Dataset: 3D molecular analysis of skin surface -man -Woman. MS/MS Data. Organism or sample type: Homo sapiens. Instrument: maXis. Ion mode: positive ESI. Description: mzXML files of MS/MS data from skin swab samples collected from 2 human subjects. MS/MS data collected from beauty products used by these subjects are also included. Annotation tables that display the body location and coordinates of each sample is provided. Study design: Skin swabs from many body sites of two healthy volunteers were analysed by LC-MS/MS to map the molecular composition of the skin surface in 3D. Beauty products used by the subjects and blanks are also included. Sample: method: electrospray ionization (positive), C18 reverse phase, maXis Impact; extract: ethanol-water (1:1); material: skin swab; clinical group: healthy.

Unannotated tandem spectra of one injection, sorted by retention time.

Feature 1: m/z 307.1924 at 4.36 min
{(107.050,0.537); (133.107,0.341); (143.048,0.463); (178.072,0.403); (183.140,0.707); (191.136,0.378); (196.813,0.390); (209.159,0.512); (224.132,0.683); (231.029,0.403); (231.141,0.415); (268.275,0.329); (272.080,0.537); (273.187,0.403); (277.123,0.354); (279.134,0.439); (287.820,0.476); (289.142,0.598); (292.192,0.671); (300.132,0.634); (305.160,1.000); (307.193,0.805)}

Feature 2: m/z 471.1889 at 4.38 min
{(128.056,0.377); (192.059,0.338); (193.081,0.400); (253.182,0.323); (258.178,0.377); (289.914,0.338); (294.087,0.362); (309.146,1.000); (310.150,0.639); (312.171,0.323); (315.100,0.362); (340.243,0.323); (382.121,0.423); (389.439,0.408); (396.248,0.438); (410.139,0.392); (410.954,0.354); (415.124,0.369); (445.146,0.492); (469.188,0.400); (469.231,0.331); (469.283,0.431)}

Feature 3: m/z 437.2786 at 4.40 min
{(91.054,0.329); (113.059,0.259); (199.065,0.322); (217.149,0.287); (234.759,0.364); (255.155,0.343); (275.066,0.266); (297.139,0.315); (322.169,0.266); (335.188,0.336); (346.868,0.364); (347.202,0.329); (362.263,0.273); (367.250,0.294); (372.245,0.343); (385.220,0.364); (416.139,0.405); (417.276,0.266); (419.258,0.280); (435.201,0.503); (435.242,0.657); (435.279,1.000)}

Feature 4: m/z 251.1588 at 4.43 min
{(105.068,0.118); (129.054,0.132); (146.995,0.121); (153.088,0.147); (167.101,0.180); (175.017,0.125); (202.089,0.129); (209.760,0.143); (210.990,0.162); (221.070,0.143); (226.025,0.088); (230.041,0.066); (233.115,0.154); (233.151,0.154); (249.146,0.121); (251.161,1.000)}

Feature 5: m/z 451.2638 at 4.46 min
{(133.071,0.175); (153.085,0.187); (169.101,0.183); (179.111,0.157); (195.072,0.172); (207.097,0.209); (234.155,0.179); (245.142,0.157); (246.156,0.194); (249.109,0.183); (251.095,0.164); (252.128,0.179); (252.909,0.157); (324.101,0.205); (336.158,0.168); (337.100,0.157); (349.207,0.168); (362.237,0.160); (431.269,0.168); (449.218,0.295); (449.255,0.870); (451.263,1.000)}

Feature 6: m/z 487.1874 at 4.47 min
{(125.096,0.244); (148.042,0.224); (188.050,0.229); (189.059,0.254); (201.111,0.249); (247.128,0.224); (251.143,0.307); (262.114,0.249); (298.197,0.200); (324.216,0.190); (325.142,1.000); (325.188,0.195); (326.071,0.249); (326.152,0.576); (326.215,0.215); (398.044,0.190); (407.206,0.254); (423.188,0.200); (465.174,0.229); (471.264,0.205); (473.314,0.215); (485.175,0.205)}

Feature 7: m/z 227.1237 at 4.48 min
{(107.085,0.286); (142.972,0.227); (151.075,0.305); (153.093,0.286); (162.881,0.162); (165.131,0.286); (185.090,0.455); (189.075,0.201); (192.181,0.260); (207.137,0.260); (208.149,0.266); (208.172,0.195); (209.081,0.344); (225.110,0.208); (225.149,0.227); (225.200,0.175); (227.125,1.000)}

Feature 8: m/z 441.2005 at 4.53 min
{(131.092,0.763); (166.166,0.746); (229.051,0.746); (236.075,0.932); (247.156,0.746); (254.161,0.916); (256.103,0.746); (265.096,0.644); (311.112,0.865); (313.113,0.881); (327.082,0.678); (327.215,0.831); (341.319,0.881); (345.137,1.000); (345.254,0.712); (362.017,0.797); (388.669,0.712); (393.684,0.898); (394.135,0.644); (403.263,0.763); (438.256,0.678); (439.190,0.661)}

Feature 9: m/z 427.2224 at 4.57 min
{(125.098,0.142); (135.085,0.172); (136.061,0.169); (143.105,0.126); (157.051,0.169); (190.081,0.149); (199.956,0.156); (227.064,0.156); (241.142,0.172); (245.158,0.126); (261.119,0.202); (277.156,0.129); (287.115,0.126); (312.114,0.126); (317.219,0.126); (325.192,0.176); (351.211,0.149); (382.187,0.129); (391.228,0.199); (411.236,0.146); (425.261,0.132); (427.229,1.000)}

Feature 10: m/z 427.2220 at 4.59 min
{(93.066,0.506); (114.107,0.434); (122.027,0.687); (125.087,0.518); (197.109,0.362); (251.054,0.470); (261.116,0.614); (279.157,0.470); (279.863,0.518); (312.121,0.626); (337.100,0.482); (347.217,0.410); (387.199,0.374); (394.048,0.434); (402.261,0.675); (407.198,0.386); (411.203,0.458); (415.733,0.566); (417.268,0.867); (425.193,0.614); (425.250,0.434); (425.291,1.000)}

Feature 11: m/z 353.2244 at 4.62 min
{(93.066,0.520); (95.090,0.540); (128.988,0.330); (192.103,0.470); (209.156,0.320); (221.073,0.490); (233.154,0.430); (247.165,0.440); (251.136,0.290); (257.098,0.380); (271.207,0.260); (281.230,0.290); (293.203,0.320); (306.667,0.720); (309.220,0.600); (313.205,0.250); (317.751,0.500); (319.186,0.460); (323.095,0.420); (351.125,0.360); (351.217,1.000); (351.247,0.360)}

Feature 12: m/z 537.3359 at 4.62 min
{(109.103,0.231); (115.038,0.196); (121.097,0.218); (201.089,0.227); (201.154,0.249); (210.257,0.209); (261.103,0.204); (335.166,0.222); (363.214,0.360); (375.134,0.218); (404.139,0.200); (429.133,0.200); (455.374,0.204); (513.214,0.222); (519.303,0.200); (519.338,0.311); (521.216,0.204); (534.288,0.382); (534.330,0.209); (534.362,0.200); (535.323,0.875); (537.342,1.000)}

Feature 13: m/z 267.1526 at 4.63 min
{(105.060,0.136); (107.083,0.128); (108.047,0.095); (111.120,0.125); (121.073,0.141); (130.041,0.095); (154.121,0.117); (155.104,0.149); (181.053,0.092); (191.145,0.087); (193.076,0.125); (217.123,0.130); (226.127,0.155); (231.144,0.098); (236.072,0.144); (247.131,0.090); (247.826,0.103); (251.206,0.098); (265.141,0.166); (265.165,0.141); (265.213,0.090); (267.156,1.000)}

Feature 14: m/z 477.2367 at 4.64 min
{(145.098,0.318); (149.061,0.287); (177.064,0.255); (227.134,0.306); (229.154,0.268); (237.094,0.293); (242.163,0.420); (279.227,0.268); (304.096,0.261); (321.166,0.280); (332.235,0.268); (339.182,0.287); (417.231,0.318); (431.388,0.325); (441.186,0.261); (449.667,0.331); (454.661,0.287); (458.246,0.376); (459.263,0.274); (475.169,0.312); (475.263,1.000); (477.235,0.299)}

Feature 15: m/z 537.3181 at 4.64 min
{(145.102,0.163); (167.068,0.182); (185.101,0.185); (241.120,0.174); (241.151,0.156); (281.914,0.159); (291.193,0.170); (293.166,0.178); (305.079,0.174); (326.097,0.156); (396.660,0.182); (423.225,0.167); (453.499,0.170); (455.145,0.163); (467.327,0.185); (469.240,0.163); (497.176,0.200); (509.988,0.193); (519.006,0.200); (521.344,0.200); (534.299,0.259); (535.309,1.000)}

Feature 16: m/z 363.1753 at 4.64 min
{(121.029,0.623); (126.100,0.754); (133.098,0.667); (149.097,0.565); (167.072,1.000); (167.106,0.681); (193.081,0.681); (210.118,0.681); (215.796,0.580); (217.161,0.942); (219.057,0.638); (225.128,0.580); (249.144,0.638); (250.093,0.638); (251.105,0.565); (281.123,0.696); (296.138,0.565); (307.204,0.681); (321.202,0.551); (325.156,0.580); (361.160,0.870); (361.366,0.667)}

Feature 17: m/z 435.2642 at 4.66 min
{(123.047,0.448); (209.052,0.425); (209.084,0.425); (213.792,0.448); (237.143,0.414); (244.152,0.414); (248.140,0.540); (259.221,0.540); (265.099,0.563); (269.943,0.506); (277.156,0.529); (291.195,1.000); (329.657,0.586); (350.123,0.448); (377.215,0.563); (386.291,0.494); (398.221,0.563); (401.275,0.609); (417.269,0.425); (417.281,0.552); (419.303,0.494); (433.212,0.919)}

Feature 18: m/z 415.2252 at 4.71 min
{(91.006,0.439); (148.052,0.362); (153.090,0.353); (171.105,0.336); (189.107,0.457); (195.064,0.422); (222.143,0.353); (227.130,1.000); (233.118,0.362); (248.144,0.397); (255.164,0.362); (260.916,0.457); (297.163,0.405); (316.107,0.328); (335.209,0.405); (347.179,0.319); (357.133,0.302); (363.063,0.379); (367.117,0.371); (377.265,0.310); (395.206,0.336); (413.378,0.328)}

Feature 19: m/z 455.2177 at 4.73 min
{(95.049,0.512); (140.147,0.619); (209.137,0.631); (261.125,0.678); (284.782,0.548); (305.107,0.536); (325.163,0.595); (334.114,0.631); (348.360,0.595); (382.117,0.774); (383.258,1.000); (394.072,0.643); (408.239,0.512); (421.258,0.500); (427.190,0.607); (440.171,0.571); (444.189,0.631); (451.751,0.512); (452.306,0.536); (453.223,0.548); (453.230,0.845); (453.275,0.667)}

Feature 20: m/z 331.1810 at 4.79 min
{(88.894,0.234); (137.058,0.186); (138.064,0.261); (147.119,0.197); (157.066,0.192); (169.057,0.176); (177.086,1.000); (178.087,0.255); (186.949,0.218); (196.174,0.207); (209.150,0.192); (214.932,0.319); (220.772,0.250); (231.110,0.207); (232.168,0.213); (245.067,0.192); (286.046,0.255); (287.074,0.309); (294.172,0.234); (313.226,0.229); (324.238,0.314); (326.176,0.197)}

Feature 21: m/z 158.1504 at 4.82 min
{(116.105,0.304); (141.091,0.328); (155.057,0.344); (158.153,1.000)}

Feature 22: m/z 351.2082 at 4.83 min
{(95.016,0.149); (176.942,0.176); (179.941,0.149); (180.026,0.153); (205.117,0.134); (206.859,0.161); (237.131,0.034); (251.127,0.134); (263.159,0.146); (269.097,0.169); (269.182,0.138); (287.199,0.180); (291.098,0.130); (296.954,0.149); (317.929,0.038); (320.233,0.115); (333.219,0.157); (334.187,0.192); (337.166,0.092); (339.846,0.057); (349.196,0.310); (351.212,1.000)}

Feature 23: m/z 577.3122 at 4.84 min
{(97.938,0.445); (125.094,0.436); (175.146,0.436); (227.125,0.445); (249.147,0.822); (257.114,0.505); (283.149,0.436); (335.159,0.594); (337.098,0.445); (349.198,0.455); (351.107,0.535); (383.117,0.911); (442.287,0.445); (463.270,0.901); (496.489,0.574); (539.269,0.525); (539.306,0.485); (541.314,0.485); (558.969,0.465); (566.196,0.554); (574.811,0.445); (575.269,1.000)}

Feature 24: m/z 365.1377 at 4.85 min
{(123.054,0.078); (133.062,0.054); (145.126,0.076); (164.906,0.064); (167.063,0.092); (177.066,0.104); (196.138,0.082); (231.117,0.092); (233.115,0.060); (243.093,0.094); (260.319,0.102); (273.194,0.060); (279.101,0.072); (283.152,0.068); (297.215,0.064); (302.229,0.074); (319.122,0.112); (322.273,0.070); (322.663,0.086); (363.161,0.062); (363.218,0.182); (365.137,1.000)}

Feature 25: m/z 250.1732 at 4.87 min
{(79.972,0.629); (119.019,0.500); (121.095,0.772); (125.094,0.629); (128.986,0.557); (132.928,0.743); (133.977,0.529); (136.047,0.486); (145.055,0.243); (161.128,0.672); (180.968,0.514); (183.987,0.529); (209.118,0.657); (211.170,0.543); (213.089,0.543); (217.170,0.514); (225.102,0.728); (230.001,0.486); (230.155,0.714); (237.079,0.272); (248.137,1.000)}

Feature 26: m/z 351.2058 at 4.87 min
{(128.099,0.494); (149.095,0.386); (153.051,0.578); (156.811,0.687); (191.902,0.530); (202.101,0.494); (204.143,0.386); (211.135,0.446); (223.141,0.434); (241.139,0.386); (249.141,0.602); (256.801,0.518); (270.166,0.386); (313.304,0.349); (315.230,0.313); (317.177,0.386); (332.206,0.386); (333.172,0.494); (334.197,0.446); (349.155,0.530); (349.201,1.000); (349.676,0.313)}

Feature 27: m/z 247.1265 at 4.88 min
{(99.041,1.000); (121.066,0.564); (154.960,0.127); (159.998,0.945); (184.087,0.746); (185.114,0.582); (203.143,0.709); (228.104,0.473); (244.149,0.837); (245.098,0.600)}

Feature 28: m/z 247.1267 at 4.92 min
{(135.055,0.141); (136.091,0.090); (173.098,0.161); (177.117,0.125); (187.118,0.113); (188.031,0.090); (190.837,0.080); (204.997,0.109); (205.930,0.158); (210.089,0.106); (215.116,0.138); (223.939,0.129); (231.126,0.119); (245.092,0.103); (245.126,0.071); (247.129,1.000)}

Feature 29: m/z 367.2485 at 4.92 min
{(159.158,0.101); (167.083,0.108); (175.866,0.127); (181.118,0.103); (193.126,0.080); (203.041,0.082); (222.871,0.058); (225.158,0.047); (230.935,0.121); (247.203,0.078); (263.191,0.119); (267.119,0.058); (268.898,0.058); (283.146,0.114); (314.171,0.067); (323.264,0.088); (329.896,0.067); (349.234,0.054); (354.978,0.073); (365.137,1.000); (365.190,0.099); (365.234,0.101)}

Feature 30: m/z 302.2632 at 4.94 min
{(87.973,0.223); (93.051,0.178); (95.086,0.203); (122.096,0.173); (124.867,0.203); (137.058,0.218); (143.003,0.183); (183.172,0.193); (189.029,0.203); (195.072,0.198); (200.198,0.203); (202.075,0.203); (206.101,0.279); (226.217,0.183); (235.919,0.244); (237.248,0.213); (248.240,0.183); (261.173,0.264); (266.251,1.000); (284.269,0.234); (286.073,0.203); (286.158,0.223)}
